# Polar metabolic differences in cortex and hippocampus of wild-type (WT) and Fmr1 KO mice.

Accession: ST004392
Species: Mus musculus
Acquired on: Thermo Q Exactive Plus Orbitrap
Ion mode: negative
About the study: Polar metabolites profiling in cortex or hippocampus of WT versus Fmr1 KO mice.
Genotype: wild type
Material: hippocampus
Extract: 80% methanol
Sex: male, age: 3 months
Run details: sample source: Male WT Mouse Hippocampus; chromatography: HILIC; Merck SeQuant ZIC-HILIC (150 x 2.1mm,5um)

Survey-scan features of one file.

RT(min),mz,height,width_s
7.00,89.023,2.1e7,7
7.00,180.066,8.9e6,17
7.05,142.998,1.2e6,17
7.05,181.069,9.1e5,17
7.08,151.060,8.0e5,19
7.10,89.023,1.5e7,9
7.12,106.040,9.1e5,7
7.20,383.114,1.1e6,17
7.22,89.023,1.5e7,11
7.22,101.023,1.3e6,22
7.22,222.098,6.5e5,16
7.27,173.092,7.9e5,20
7.34,89.023,1.4e7,7
7.39,135.029,1.5e7,24
7.43,287.052,1.5e6,17
7.43,111.019,1.0e6,20
7.46,572.080,1.3e7,19
7.56,245.043,1.7e7,14
7.56,116.070,8.2e5,9
7.58,89.023,1.6e7,13
7.60,94.979,2.3e6,39
7.60,211.001,1.2e6,16
7.72,181.071,2.3e6,17
7.72,106.040,1.1e6,20
7.72,87.007,6.5e5,19
7.78,382.550,1.5e6,27
7.78,360.087,9.7e5,21
7.80,664.118,4.3e6,23
7.80,766.109,1.1e6,30
7.80,179.055,6.7e5,19
7.84,89.023,1.3e7,11
7.84,88.039,3.3e6,6
7.84,165.039,2.8e6,14
7.84,290.088,1.4e6,16
7.84,197.807,1.4e6,28
7.84,665.121,1.1e6,23
7.84,195.810,1.1e6,30
7.85,617.205,9.1e5,12
7.87,87.007,1.5e6,4
7.87,217.048,8.4e5,17
7.87,85.028,6.7e5,6
7.89,111.007,1.5e6,11
7.91,308.099,2.6e7,14
7.91,171.005,8.2e6,23
7.91,197.021,2.2e6,21
7.92,318.096,2.6e6,22
7.92,655.162,1.7e6,10
7.94,256.095,2.5e6,21
7.94,145.013,1.8e6,10
7.96,85.028,9.7e5,7
7.98,112.050,1.1e6,7
7.98,71.012,7.4e5,13
7.98,128.034,6.8e5,8
8.01,88.039,3.5e7,6
8.01,89.023,2.0e7,6
8.01,99.007,3.6e6,25
8.01,118.050,2.5e6,14
8.01,112.987,1.0e6,27
8.01,78.958,9.8e5,24
8.01,603.159,3.5e6,14
8.01,275.054,2.5e6,16
8.03,226.996,2.4e7,24
8.03,228.993,8.6e6,24
8.03,277.051,9.7e5,17
8.04,242.080,1.1e7,17
8.04,292.072,6.4e6,17
8.06,89.023,2.9e7,6
8.06,134.046,6.9e5,10
8.06,604.162,6.8e5,14
8.08,88.039,6.2e7,6
8.08,226.012,3.4e6,21
8.08,227.999,1.7e6,24
8.08,263.071,1.1e6,18
8.08,346.034,8.9e5,25
8.08,554.211,7.6e5,11
8.10,173.008,7.9e6,31
8.10,387.165,5.7e6,17
8.10,195.050,4.5e6,16
8.10,202.071,1.3e6,24
8.11,346.073,6.5e5,25
8.13,88.039,8.1e7,6
8.13,166.038,4.8e6,13
8.13,160.841,9.2e5,27
8.13,199.804,7.3e5,30
8.15,142.997,1.6e7,25
8.15,210.982,2.1e6,24
8.15,162.838,9.2e5,27
8.15,297.108,1.4e6,11
8.15,690.317,9.9e5,10
8.17,208.985,6.1e6,27
8.17,154.061,2.4e6,21
8.17,117.018,1.3e6,13
8.17,559.247,1.2e6,10
8.17,187.097,7.9e5,28
8.17,85.028,7.3e5,16
8.17,124.987,7.0e5,21
8.20,88.039,8.9e7,7
8.20,89.023,4.1e7,10
8.20,130.061,3.5e7,18
8.20,124.006,8.1e5,4
8.20,346.039,8.4e5,24
8.22,793.173,1.8e6,20
8.22,608.195,1.4e6,17
8.22,261.132,1.1e6,9
8.24,346.056,1.2e8,25
8.24,106.040,3.2e6,6
8.24,477.125,1.3e6,17
8.24,134.046,7.7e5,6
8.24,107.035,7.3e5,4
8.25,693.119,6.5e6,23
8.27,94.979,1.7e6,14
8.29,88.039,6.7e7,7
8.29,112.050,1.5e7,21
8.29,126.002,1.0e6,4
8.29,147.029,8.5e5,96
8.29,540.054,4.7e6,27
8.29,663.106,7.2e5,20
8.34,218.066,2.1e6,20
8.34,129.018,2.1e6,13
8.34,257.078,6.4e5,11
8.34,662.102,2.8e6,26
8.36,145.061,1.3e8,14
8.36,109.039,1.0e6,23
8.36,147.029,1.0e6,8
8.36,319.078,6.5e5,8
8.36,333.050,1.6e6,8
8.36,231.062,1.3e6,12
8.38,127.050,1.4e7,14
8.38,188.056,1.2e7,15
8.38,471.070,1.1e7,8
8.38,128.034,1.0e7,13
8.38,146.064,7.4e6,14
8.38,79.956,6.9e6,6
8.38,161.044,3.3e6,7
8.38,87.007,2.2e6,7
8.38,115.002,1.8e6,6
8.38,146.058,1.1e6,14
8.38,126.030,6.9e5,37
8.39,365.135,6.5e5,15
8.41,787.118,9.2e5,10
8.41,165.018,8.8e5,15
8.41,145.055,8.4e5,11
8.43,121.028,6.5e5,23
8.45,106.040,1.6e6,7
8.45,124.021,1.1e6,6
8.48,102.055,1.3e6,7
8.48,175.016,1.2e6,8
8.50,359.043,8.9e6,14
8.50,87.007,6.0e6,6
8.50,358.046,2.3e6,14
8.50,130.050,1.7e6,4
8.50,124.014,9.1e5,14
8.50,81.952,8.9e5,17
8.52,79.956,1.5e7,6
8.52,125.006,4.0e6,18
8.52,124.011,3.1e6,21
8.52,124.010,2.7e6,21
8.52,124.000,1.1e6,14
8.52,131.045,7.7e5,21
8.55,146.045,5.5e6,4
8.55,624.066,4.6e6,11
8.55,874.097,1.6e6,13
8.55,174.016,1.4e6,18
8.55,106.980,1.2e6,18
8.55,271.004,1.1e6,21
8.55,145.050,6.6e5,21
8.55,249.022,2.4e7,15
8.57,124.006,4.6e8,20
8.57,499.052,1.2e7,13
8.57,125.009,1.0e7,18
8.57,749.082,3.0e6,10
8.57,114.018,2.8e6,6
8.57,149.986,2.6e6,17
8.57,374.037,2.2e6,13
8.57,125.003,1.8e6,20
8.57,78.958,1.7e6,7
8.57,93.972,1.3e6,17
8.57,351.057,1.2e6,11
8.57,71.012,9.5e5,6
8.57,751.078,8.6e5,10
8.57,543.042,8.0e5,11
8.60,175.024,2.6e8,17
8.60,115.002,1.3e7,28
8.60,300.040,9.6e6,14
8.60,87.007,7.1e6,10
8.60,93.033,1.5e6,42
8.62,110.984,1.1e6,7
8.62,682.118,7.7e5,14
8.62,167.996,7.4e5,13
8.64,88.039,7.2e6,6
8.64,124.001,2.7e6,7
8.64,78.958,2.6e6,4
8.64,124.002,2.1e6,7
8.64,94.979,2.1e6,42
8.64,350.073,2.0e6,17
8.64,112.039,1.7e6,7
8.67,174.031,2.1e6,17
8.67,124.020,1.0e6,6
8.67,431.091,2.0e7,19
8.69,89.023,1.7e7,21
8.69,131.053,1.3e6,10
8.69,174.063,7.4e5,7
8.74,307.074,1.8e6,18
8.74,104.034,1.7e6,7
8.74,225.099,1.3e6,18
8.76,306.077,7.9e7,21
8.76,96.968,2.3e6,11
8.76,174.017,1.5e6,11
8.76,152.534,1.1e6,23
8.76,614.158,7.3e5,12
8.76,288.066,6.6e5,19
8.78,112.039,3.9e6,6
8.78,272.089,2.1e6,21
8.78,110.984,1.8e6,10
8.78,299.056,6.8e5,10
8.79,308.072,3.4e6,23
8.81,174.032,4.4e6,11
8.81,174.025,8.8e5,20
8.81,76.969,8.3e5,73
8.83,102.055,2.4e7,25
8.83,173.965,1.4e6,13
8.85,214.048,1.2e7,17
8.85,134.046,1.2e6,41
8.85,244.059,9.9e5,15
8.88,88.039,1.9e7,6
8.88,174.048,4.3e6,23
8.88,182.058,2.3e6,20
8.88,146.039,9.9e5,13
8.88,71.012,7.9e5,10
8.90,104.034,2.9e6,17
8.90,175.037,2.8e6,25
8.90,74.023,1.3e6,20
8.92,174.040,7.1e8,23
8.92,146.045,1.6e8,20
8.92,130.050,5.3e7,23
8.92,132.029,3.0e7,7
8.92,114.018,1.5e7,23
8.92,112.039,5.1e6,10
8.92,103.058,1.0e6,24
8.92,329.112,8.5e5,12
8.95,128.034,3.2e7,23
8.95,156.029,9.0e6,23
8.95,78.958,4.3e6,8
8.95,96.968,2.6e6,7
8.95,147.042,7.0e5,20
8.97,558.064,1.7e7,17
8.97,174.033,3.4e6,8
8.97,174.115,1.3e6,8
8.97,174.056,1.1e6,10
8.97,174.053,1.0e6,15
8.99,300.049,1.3e6,18
9.02,133.032,2.5e6,8
9.02,117.018,2.3e6,6
9.02,634.153,6.5e5,13
9.04,89.023,1.6e7,4
9.06,112.050,1.0e6,7
9.06,160.060,8.9e5,16
9.06,174.064,8.6e5,7
9.06,131.081,6.4e5,17
9.07,426.022,3.1e7,21
9.07,239.115,4.9e6,17
9.09,229.011,1.0e7,16
9.09,78.958,3.2e6,7
9.09,343.020,8.0e5,10
9.11,132.029,8.0e7,17
9.11,171.006,1.2e7,16
9.11,89.023,1.1e7,10
9.11,211.001,1.1e6,17
9.13,428.026,2.5e6,19
9.14,620.138,1.2e6,11
9.14,495.043,7.2e5,10
9.16,445.052,7.7e5,11
9.18,341.004,7.3e5,12
9.19,606.075,2.6e7,18
9.19,487.100,1.9e6,16
9.21,118.021,9.0e5,7
9.23,323.029,9.9e6,18
9.23,114.018,1.7e6,6
9.23,597.075,1.3e6,11
9.23,302.534,1.2e6,20
9.23,112.050,7.6e5,24
9.23,273.038,1.9e7,16
9.25,443.036,2.4e6,13
9.25,613.140,2.0e6,21
9.25,140.011,1.1e6,4
9.25,274.104,8.1e5,18
9.26,324.032,9.7e5,21
9.28,493.027,1.8e6,13
9.28,157.122,1.4e6,7
9.28,118.021,1.2e6,4
9.30,78.958,4.7e6,16
9.30,168.990,4.0e6,24
9.30,73.028,3.1e6,16
9.30,94.979,2.2e6,33
9.30,93.033,1.3e6,13
9.32,117.018,2.6e7,17
9.32,147.029,1.2e7,17
9.32,99.007,1.1e6,10
9.35,89.023,1.2e7,41
9.35,129.018,3.7e6,17
9.35,76.969,8.0e5,63
9.35,130.086,6.5e5,64
9.40,130.050,4.0e6,6
9.40,112.039,1.4e6,11
9.40,102.055,1.3e6,6
9.40,106.040,1.2e6,6
9.40,118.021,1.1e6,6
9.40,114.018,9.2e5,9
9.42,78.958,1.9e7,7
9.42,338.989,2.5e6,15
9.42,207.014,7.3e5,26
9.44,135.029,3.9e6,44
9.44,399.010,9.6e5,9
9.47,96.968,2.6e7,9
9.47,191.019,1.1e6,34
9.49,266.968,9.9e5,9
9.49,106.040,7.1e5,6
9.52,78.958,5.4e7,6
9.52,347.040,9.4e6,21
9.52,129.018,1.0e6,20
9.52,281.031,8.3e5,13
9.52,101.023,6.6e5,21
9.54,140.011,2.4e7,19
9.54,124.006,2.0e6,16
9.54,174.946,9.3e5,7
9.54,87.007,6.7e5,31
9.56,96.968,1.6e8,13
9.56,237.988,6.7e6,13
9.56,445.017,2.3e6,13
9.56,219.978,1.3e6,14
9.56,98.973,9.2e5,7
9.59,78.958,7.5e7,4
9.61,229.012,6.8e6,19
9.61,326.989,1.5e6,16
9.61,254.913,9.2e5,20
9.61,134.046,8.2e5,20
9.66,322.045,1.4e6,20
9.68,78.958,1.0e8,9
9.68,194.946,7.8e7,17
9.68,176.935,7.5e7,17
9.68,158.924,8.2e6,17
9.68,292.924,5.7e6,14
9.68,174.946,1.2e6,17
9.68,178.939,1.2e6,16
9.68,96.971,1.1e6,13
9.68,236.902,9.6e5,18
9.68,134.016,9.4e5,6
9.68,239.034,9.1e5,17
9.70,334.880,1.0e6,17
9.73,96.968,1.5e8,10
9.73,216.928,8.5e5,21
9.75,414.846,5.0e6,14
9.75,134.016,2.1e6,6
9.75,106.040,1.6e6,6
9.75,314.906,7.2e5,17
9.78,78.958,8.4e7,6
9.78,512.823,1.4e6,14
9.78,96.965,8.6e5,9
9.82,134.046,1.5e6,9
9.85,221.060,1.5e6,13
9.85,333.059,1.5e6,22
9.85,135.017,9.0e5,20
9.92,133.013,8.4e7,18
9.92,115.002,1.2e7,18
9.92,445.053,7.9e6,17
9.92,275.022,3.1e6,11
9.92,274.025,8.7e5,10
9.92,261.029,6.8e5,12
9.94,168.990,1.7e6,16
9.94,71.012,9.3e5,18
9.97,505.989,6.6e6,24
9.97,266.968,1.1e6,10
9.99,94.979,1.9e6,50
10.01,78.958,3.1e7,13
10.01,289.033,2.0e6,13
10.01,236.902,1.2e6,10
10.02,560.141,3.8e6,11
10.02,321.063,1.4e6,10
10.02,254.913,1.3e6,10
10.04,402.995,4.4e6,20
10.04,535.038,1.4e6,13
10.04,319.044,1.3e6,13
10.04,87.007,1.3e6,11
10.06,179.055,5.2e7,17
10.06,161.045,4.8e6,17
10.06,565.048,3.5e7,15
10.08,128.034,3.0e6,55
10.08,277.033,1.9e6,12
10.08,125.023,6.8e5,13
10.11,93.033,1.2e6,6
10.11,473.081,1.8e6,14
10.13,303.083,3.9e7,27
10.13,135.029,1.4e7,20
10.13,401.060,7.5e6,14
10.13,395.064,1.1e6,13
10.13,282.020,7.5e5,16
10.13,285.073,2.2e7,27
10.15,78.958,1.0e7,6
10.18,89.023,9.8e6,9
10.20,184.985,1.7e7,28
